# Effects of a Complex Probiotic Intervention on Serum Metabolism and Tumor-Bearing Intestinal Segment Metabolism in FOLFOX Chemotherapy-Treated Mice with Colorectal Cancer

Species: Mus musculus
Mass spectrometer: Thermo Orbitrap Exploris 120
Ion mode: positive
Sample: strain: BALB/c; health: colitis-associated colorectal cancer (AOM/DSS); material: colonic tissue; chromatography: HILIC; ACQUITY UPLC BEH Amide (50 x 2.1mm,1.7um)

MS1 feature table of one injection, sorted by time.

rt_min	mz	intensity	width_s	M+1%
0.45	796.584	2.9e6	3	50
0.45	792.551	1.6e6	2	40
0.45	780.591	1.6e6	3	-
0.45	467.277	1.3e6	7	-
0.45	284.331	1.3e6	5	-
0.45	288.199	9.4e5	3	-
0.45	531.319	6.1e5	3	-
0.45	89.071	5.8e5	3	-
0.45	260.257	5.5e5	3	-
0.45	405.216	5.0e5	4	-
0.45	313.274	4.7e5	7	-
0.45	358.244	4.1e5	3	-
0.45	294.145	4.1e5	5	-
0.46	151.096	3.8e6	4	-
0.46	336.167	3.4e6	3	-
0.46	279.137	3.2e6	3	-
0.46	124.052	2.9e6	4	-
0.46	559.350	2.7e6	2	-
0.46	149.074	2.7e6	3	-
0.46	246.242	2.5e6	3	-
0.46	283.129	2.2e6	3	-
0.46	301.119	2.2e6	3	-
0.46	363.082	2.1e6	3	-
0.46	173.078	2.0e6	3	-
0.46	700.572	2.0e6	3	-
0.46	746.568	1.8e6	10	-
0.46	439.319	1.6e6	3	-
0.46	744.553	1.5e6	5	49
0.46	314.207	1.3e6	5	-
0.46	286.310	1.3e6	3	-
0.46	168.123	1.3e6	3	-
0.46	459.284	1.0e6	3	-
0.46	368.352	9.3e5	5	-
0.46	89.060	8.2e5	5	-
0.46	133.086	6.6e5	6	-
0.46	224.076	6.6e5	5	-
0.46	80.049	6.4e5	3	-
0.46	206.066	6.2e5	8	-
0.46	189.052	5.9e5	3	-
0.46	79.042	4.1e5	3	-
0.46	548.364	3.9e5	4	-
0.46	285.098	3.6e5	3	-
0.46	218.092	3.5e5	7	-
0.46	366.336	3.3e5	4	-
0.47	277.104	4.1e6	3	-
0.47	482.360	2.1e6	5	-
0.47	533.335	2.1e6	3	-
0.47	342.336	1.4e6	5	20
0.47	260.160	9.5e5	9	-
0.47	304.186	6.2e5	8	-
0.47	313.238	5.6e5	7	-
0.47	484.377	5.2e5	5	-
0.47	325.216	4.5e5	5	-
0.47	118.086	4.2e5	13	-
0.47	422.290	3.8e5	7	-
0.47	742.537	3.6e5	7	-
0.47	401.283	3.5e5	5	-
0.47	510.392	2.7e5	3	-
0.48	328.233	2.5e6	5	-
0.48	321.131	1.9e6	4	-
0.48	305.157	1.8e6	4	-
0.48	433.269	8.6e5	4	-
0.48	102.055	7.9e5	3	-
0.48	318.148	5.7e5	3	-
0.48	147.055	4.0e5	5	-
0.48	449.243	3.7e5	3	-
0.48	592.390	3.7e5	3	-
0.48	340.321	3.4e5	5	-
0.48	597.387	3.2e5	3	-
0.48	90.091	2.6e5	6	-
0.48	355.207	2.6e5	3	-
0.49	456.345	2.7e6	4	25
0.49	280.165	1.6e6	3	-
0.49	130.086	1.2e6	4	-
0.49	235.128	1.2e6	3	-
0.49	156.102	9.0e5	3	-
0.49	110.071	7.9e5	9	-
0.49	131.118	6.9e5	4	-
0.49	257.089	6.7e5	3	-
0.49	290.171	6.3e5	5	-
0.49	238.165	4.5e5	3	-
0.49	304.150	4.0e5	3	-
0.49	571.372	4.0e5	3	-
0.49	349.209	4.0e5	3	-
0.49	157.097	3.5e5	3	-
0.49	397.271	3.3e5	3	-
0.50	246.152	3.8e6	4	-
0.50	335.221	3.4e6	4	22
0.50	370.259	2.9e6	6	20
0.50	290.269	2.8e6	4	16
0.50	317.211	1.8e6	5	19
0.50	218.211	1.6e6	3	-
0.50	513.317	1.6e6	4	28
0.50	375.214	1.5e6	5	-
0.50	391.188	9.5e5	5	22
0.50	337.237	9.2e5	5	-
0.50	155.081	6.9e5	4	-
0.50	214.155	5.9e5	3	-
0.50	372.274	4.4e5	5	-
0.50	299.200	4.3e5	7	-
0.50	272.233	3.8e5	3	-
0.50	113.071	3.7e5	5	-
0.50	383.255	2.8e5	3	-
0.51	398.290	4.1e6	5	21
0.51	274.176	2.7e6	5	13
0.51	205.118	2.2e6	8	-
0.51	86.060	1.9e6	3	-
0.51	365.157	1.4e6	5	-
0.51	349.183	1.1e6	4	-
0.51	380.279	9.7e5	5	-
0.51	352.248	8.4e5	4	-
0.51	292.132	7.0e5	5	-
0.51	163.123	6.9e5	5	-
0.51	581.239	5.7e5	6	37
0.51	129.066	5.5e5	5	-
0.51	320.269	4.8e5	3	-
0.51	229.154	4.5e5	3	-
0.51	367.284	3.5e5	3	-
0.51	128.143	3.5e5	13	-
0.51	364.187	3.1e5	3	-
0.51	377.230	2.8e5	6	-
0.52	108.055	3.2e6	8	7
0.52	298.274	2.0e6	5	21
0.52	409.183	1.6e6	6	17
0.52	280.263	9.4e5	5	-
0.52	393.209	8.5e5	5	-
0.52	319.227	7.9e5	11	-
0.52	104.107	4.9e5	10	-
0.52	301.216	3.5e5	11	-
0.52	296.099	3.0e5	4	-
0.53	353.232	2.6e6	5	22
0.53	371.227	1.6e6	5	-
0.53	416.285	1.2e6	5	-
0.53	698.556	7.9e5	3	-
0.53	400.306	5.7e5	5	-
0.53	296.135	5.2e5	3	-
0.53	381.263	4.4e5	3	-
0.53	714.551	3.1e5	3	-
0.54	145.097	3.6e6	3	-
0.54	811.667	3.0e6	5	53
0.54	201.123	2.6e6	3	-
0.54	184.133	1.5e6	9	-
0.54	165.051	1.3e6	10	-
0.54	242.284	1.2e6	4	-
0.54	86.952	1.2e6	5	-
0.54	330.202	7.4e5	4	-
0.54	426.321	7.1e5	3	-
0.54	415.253	7.0e5	3	-
0.54	181.028	6.7e5	10	-
0.54	437.236	6.3e5	5	-
0.54	140.002	6.1e5	10	-
0.54	130.159	3.2e5	9	-
0.54	286.176	3.0e5	4	-
0.54	276.155	2.8e5	3	-
0.54	424.306	2.7e5	6	-
0.56	298.096	3.9e6	2	-
0.56	813.683	3.8e6	5	50
0.56	278.232	2.5e6	3	13
0.56	90.067	2.1e6	3	-
0.56	231.134	1.1e6	2	-
0.56	460.311	1.0e6	4	-
0.56	705.591	9.7e5	4	52
0.56	175.144	8.7e5	4	-
0.56	85.175	8.5e5	3	-
0.56	88.076	7.1e5	5	-
0.56	115.050	5.3e5	5	-
0.56	117.102	5.1e5	3	-
0.56	246.145	5.1e5	5	-
0.56	785.652	4.2e5	5	-
0.56	81.619	3.0e5	4	-
0.57	878.569	4.1e6	3	61
0.57	814.572	3.8e6	3	59
0.57	884.614	3.7e6	3	60
0.57	90.178	2.7e6	3	-
0.57	88.066	2.7e6	3	-
0.57	848.655	2.6e6	3	-
0.57	880.582	2.3e6	3	49
0.57	846.638	2.2e6	3	-
0.57	914.661	2.1e6	3	-
0.57	912.646	2.0e6	3	50
0.57	214.253	1.9e6	3	-
0.57	844.619	1.9e6	3	-
0.57	850.670	1.9e6	3	-
0.57	804.591	1.9e6	3	-
0.57	250.093	1.8e6	2	-
0.57	910.631	1.8e6	3	-
0.57	840.588	1.3e6	3	-
0.57	88.178	1.3e6	3	-
0.57	802.573	1.2e6	3	-
0.57	504.337	8.0e5	3	-
0.57	481.262	4.2e5	3	-
0.58	780.589	4.1e6	3	54
0.58	764.558	3.3e6	3	51
0.58	497.235	2.8e6	3	25
0.58	88.290	2.8e6	3	-
0.58	772.526	2.4e6	3	50
0.58	89.619	2.3e6	3	-
0.58	85.287	2.1e6	3	-
0.58	788.557	2.1e6	3	51
0.58	87.842	2.0e6	3	-
0.58	92.845	1.9e6	3	-
0.58	453.209	1.9e6	5	23
0.58	541.262	1.8e6	3	24
0.58	92.510	1.5e6	3	-
0.58	88.401	1.4e6	3	-
0.58	92.958	1.4e6	3	-
0.58	872.554	1.2e6	3	-
0.58	221.113	1.2e6	3	-
0.58	90.957	1.0e6	3	-
0.58	800.557	8.9e5	3	-
0.58	92.621	7.2e5	3	-
0.58	92.286	6.8e5	3	-
0.58	93.069	6.8e5	3	-
0.58	154.086	3.4e5	7	-
0.59	848.556	3.4e6	4	53
0.59	89.955	2.8e6	3	-
0.59	824.614	2.4e6	4	57
0.59	564.358	2.1e6	7	38
0.59	828.551	1.8e6	5	56
0.59	822.596	1.7e6	3	-
0.59	846.539	1.6e6	4	40
0.59	90.290	1.3e6	3	-
0.59	83.394	1.3e6	4	-
0.59	762.543	1.2e6	3	51
0.59	842.661	1.2e6	4	58
0.59	83.170	1.1e6	5	-
0.59	821.584	9.8e5	3	-
0.59	585.287	9.3e5	4	-
0.59	93.182	8.0e5	3	-
0.59	83.618	5.9e5	4	-
0.59	83.506	5.0e5	3	-
0.59	88.514	4.9e5	5	-
0.59	83.282	4.2e5	3	-
0.59	93.293	3.9e5	3	-
0.59	202.652	3.1e5	3	-
0.60	332.331	3.6e6	3	18
0.60	738.543	1.8e6	8	55
0.60	85.399	1.5e6	5	-
0.60	844.525	1.2e6	4	59
0.60	80.504	1.1e6	7	-
0.60	722.512	1.1e6	8	51
0.60	746.512	1.0e6	5	46
0.60	80.615	5.2e5	7	-
0.60	736.526	4.8e5	3	-
0.60	89.395	4.1e5	3	-
0.60	88.510	4.0e5	3	-
0.60	195.644	3.9e5	7	-
0.60	734.512	2.8e5	3	-
0.61	820.524	3.9e6	5	46
0.61	84.286	3.6e6	3	-
0.61	84.621	2.5e6	3	-
0.61	794.566	2.4e6	6	-
0.61	740.558	2.1e6	6	-
0.61	822.536	1.9e6	6	32
0.61	84.397	1.6e6	3	-
0.61	86.729	1.2e6	5	-
0.61	90.403	3.9e5	4	-
0.61	85.623	3.5e5	5	-
0.62	792.552	4.1e6	11	56
0.62	87.401	3.8e6	5	-
0.62	87.288	2.2e6	7	-
0.62	81.395	1.9e6	3	-
0.62	87.512	1.8e6	8	-
0.62	778.535	1.8e6	7	53
0.62	87.624	9.4e5	10	-
0.62	87.736	5.3e5	9	-
0.63	82.957	1.6e6	3	-
0.63	800.613	1.2e6	8	61
0.63	82.733	7.0e5	9	-
0.63	802.536	4.8e5	3	-
0.63	788.519	4.2e5	7	-
0.63	85.507	3.7e5	9	-
0.63	85.843	2.9e5	6	-
0.64	81.507	2.4e6	3	-
0.64	790.535	1.7e6	7	51
0.64	370.368	1.7e6	4	24
0.64	824.554	1.1e6	7	-
0.64	741.562	9.5e5	7	-
0.64	392.352	5.0e5	3	-
0.64	414.336	4.2e5	5	-
0.64	794.510	3.8e5	9	-
0.64	82.844	3.5e5	7	-
0.64	189.644	2.6e5	8	-
0.65	798.539	4.2e6	7	47
0.65	716.558	4.0e6	9	45
0.65	733.589	2.5e6	10	-
0.65	730.573	1.7e6	11	36
0.65	84.733	1.3e6	9	-
0.65	84.062	1.2e6	9	-
0.65	390.336	8.8e5	4	-
0.65	83.068	7.1e5	10	-
0.65	688.526	6.6e5	10	-
0.65	714.542	6.1e5	9	51
0.65	696.495	5.8e5	7	-
0.65	710.511	5.4e5	7	-
0.65	302.305	3.9e5	5	-
0.65	826.568	3.9e5	5	-
0.67	340.320	3.7e6	5	27
0.67	796.524	3.0e6	7	50
0.67	728.558	3.0e6	11	36
0.67	366.336	2.2e6	4	27
0.67	738.506	2.2e6	8	37
0.67	256.299	2.0e6	5	-
0.67	184.073	1.3e6	14	-
0.67	608.384	1.0e6	7	41
0.67	79.842	8.9e5	10	-
0.67	82.953	8.9e5	9	-
0.67	85.395	6.9e5	10	-
0.67	257.303	6.0e5	5	-
0.67	733.471	5.4e5	7	-
0.67	364.320	5.3e5	5	-
0.67	698.511	4.9e5	8	-
0.67	629.314	3.6e5	7	-
0.67	269.160	3.0e5	11	-
0.67	737.534	2.8e5	7	-
0.67	84.844	2.6e5	6	-
0.67	753.524	2.6e5	9	-
0.68	770.509	2.0e6	8	43
0.68	700.526	1.8e6	11	41
0.68	722.597	7.3e5	13	-
0.68	82.729	5.4e5	4	-
0.68	338.305	4.9e5	5	-
0.68	328.320	4.5e5	5	-
0.68	79.954	3.4e5	9	-
0.68	190.148	3.2e5	9	-
0.68	80.066	3.1e5	11	-
0.68	84.947	3.0e5	9	-
0.69	78.505	2.1e6	3	-
0.69	674.511	1.5e6	10	38
0.69	314.305	9.6e5	5	-
0.69	758.640	8.8e5	5	-
0.69	318.279	5.8e5	5	-
0.69	82.281	3.3e5	10	-
0.70	228.268	1.6e6	5	19
0.70	709.547	1.2e6	9	-
0.70	184.206	1.1e6	5	-
0.70	652.412	7.8e5	8	40
0.70	285.289	4.6e5	5	-
0.71	81.507	3.7e6	7	-
0.71	748.578	3.5e6	10	33
0.71	704.558	2.8e6	7	43
0.71	81.731	2.4e6	5	-
0.71	728.520	2.2e6	9	51
0.71	81.171	1.0e6	9	-
0.71	80.062	9.2e5	9	-
0.71	312.289	6.9e5	5	-
0.71	702.506	6.8e5	9	42
0.71	81.842	5.0e5	10	-
0.71	99.055	4.8e5	28	-
0.71	80.173	3.8e5	9	-
0.71	83.064	3.8e5	9	-
0.71	298.310	3.7e5	5	-
0.71	758.061	3.5e5	6	-
0.71	771.066	3.1e5	6	-
0.71	79.949	2.8e5	7	-
0.71	170.081	2.7e5	13	-
0.72	690.543	2.5e6	9	44
0.72	78.505	2.5e6	6	-
0.72	678.542	7.4e5	9	40
0.72	79.838	6.0e5	9	-
0.72	78.281	5.4e5	8	-
0.72	168.065	4.8e5	16	-
0.72	760.725	3.9e5	5	-
0.72	774.634	2.9e5	11	-
0.73	692.521	4.0e6	8	43
0.73	111.055	3.7e6	5	-
0.73	690.506	1.6e6	10	50
0.73	78.616	9.7e5	9	-
0.73	714.506	8.9e5	11	55
0.73	300.191	7.7e5	7	-
0.73	676.527	7.6e5	10	47
0.73	696.438	6.3e5	7	-
0.73	676.491	3.7e5	9	-
0.73	740.463	3.1e5	9	-
0.73	78.728	2.6e5	5	-
0.74	113.071	4.4e5	6	-
0.74	744.492	4.2e5	9	-
0.74	81.045	3.5e5	13	-
0.74	665.531	3.0e5	9	-
0.74	822.562	2.6e5	8	-
0.75	678.506	3.7e6	9	45
0.75	207.097	2.0e6	5	-
0.75	226.180	1.3e6	4	-
0.75	244.190	7.4e5	5	-
0.75	242.113	4.9e5	6	-
0.75	167.092	3.4e5	6	-
0.76	251.077	1.2e6	6	-
0.76	448.342	1.2e6	12	-
0.76	270.315	1.0e6	8	22
0.76	688.490	6.4e5	8	34
0.76	90.055	5.5e5	26	-
0.76	529.529	4.2e5	5	-
0.76	140.082	2.6e5	6	-
0.78	337.237	1.8e6	7	25
0.78	217.118	1.2e6	4	-
0.78	177.087	1.1e6	4	-
0.78	187.123	9.4e5	5	-
0.78	170.096	8.4e5	3	-
0.78	320.294	8.0e5	7	23
0.78	158.096	7.9e5	4	-
